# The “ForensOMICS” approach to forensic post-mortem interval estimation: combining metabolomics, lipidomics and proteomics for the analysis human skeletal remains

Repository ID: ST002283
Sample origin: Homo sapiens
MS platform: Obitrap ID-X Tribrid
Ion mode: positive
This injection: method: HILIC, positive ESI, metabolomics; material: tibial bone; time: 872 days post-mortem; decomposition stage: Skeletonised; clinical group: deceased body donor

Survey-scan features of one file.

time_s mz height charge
359 364.149 7.3e4 -
359 408.185 7.2e4 -
359 332.330 6.8e4 -
359 436.399 6.3e4 -
359 600.466 5.9e4 -
359 757.033 5.7e4 -
359 277.190 5.4e4 -
359 627.435 5.1e4 -
359 680.804 4.9e4 -
359 595.587 4.6e4 -
359 543.339 4.4e4 -
359 415.253 4.2e4 -
360 116.106 8.1e4 -
360 174.148 4.3e4 -
361 173.460 2.7e5 -
361 439.229 5.4e4 -
361 294.105 5.3e4 -
361 174.013 4.3e4 -
363 286.139 4.4e4 -
363 621.768 1.3e5 3
363 489.313 1.2e5 -
363 923.636 7.6e4 1
363 887.607 6.3e4 -
363 946.653 4.8e4 -
363 583.743 4.6e4 -
364 535.399 3.9e5 -
364 726.522 3.2e5 1
364 836.085 2.3e5 2
364 814.573 1.9e5 -
364 597.750 1.0e5 -
364 521.334 1.0e5 -
364 843.580 9.0e4 -
364 129.065 8.3e4 -
364 757.033 5.3e4 -
365 800.057 1.9e5 2
365 327.200 1.7e5 -
365 538.343 1.3e5 -
365 682.997 1.1e5 -
365 171.112 1.0e5 -
365 612.425 9.8e4 -
365 666.420 9.0e4 2
365 665.795 8.9e4 -
365 866.095 7.5e4 2
365 197.091 7.4e4 -
365 907.562 6.5e4 -
365 717.521 6.3e4 -
365 888.610 6.2e4 -
365 569.068 6.2e4 -
365 637.113 5.9e4 -
365 627.100 5.7e4 -
365 240.180 5.4e4 -
365 564.069 5.2e4 -
365 744.451 5.1e4 -
365 422.383 4.6e4 -
365 553.352 4.5e4 -
365 423.776 4.4e4 -
365 779.046 4.2e4 -
365 173.459 1.4e5 -
366 126.054 4.0e5 -
366 734.018 3.8e5 -
366 879.609 2.1e5 1
366 592.418 1.8e5 -
366 821.568 1.7e5 -
366 607.428 1.7e5 -
366 949.719 1.4e5 -
366 549.061 1.3e5 -
366 272.123 1.2e5 -
366 539.048 1.1e5 3
366 568.733 1.1e5 -
366 467.802 9.3e4 -
366 888.109 8.2e4 -
366 371.227 7.9e4 -
366 789.610 7.1e4 -
366 666.129 7.1e4 -
366 231.170 5.4e4 -
366 910.122 5.3e4 -
366 261.130 5.1e4 -
366 437.235 5.1e4 -
366 710.493 5.0e4 2
367 315.227 7.7e4 -
367 112.086 5.4e5 -
367 479.643 5.1e4 -
369 130.086 4.8e4 -
369 670.088 4.2e4 -
369 151.086 4.6e4 -
370 147.112 1.1e5 -
370 131.094 6.4e4 -
370 256.128 1.6e5 -
370 578.368 5.6e4 -
370 201.098 5.5e4 -
371 149.128 3.9e5 1
371 173.460 2.4e5 -
371 204.159 1.4e5 -
371 180.101 1.2e5 -
371 278.110 1.0e5 -
371 640.737 1.0e5 -
371 252.095 8.2e4 -
371 580.929 6.5e4 -
371 644.458 4.8e4 -
371 466.409 4.5e4 -
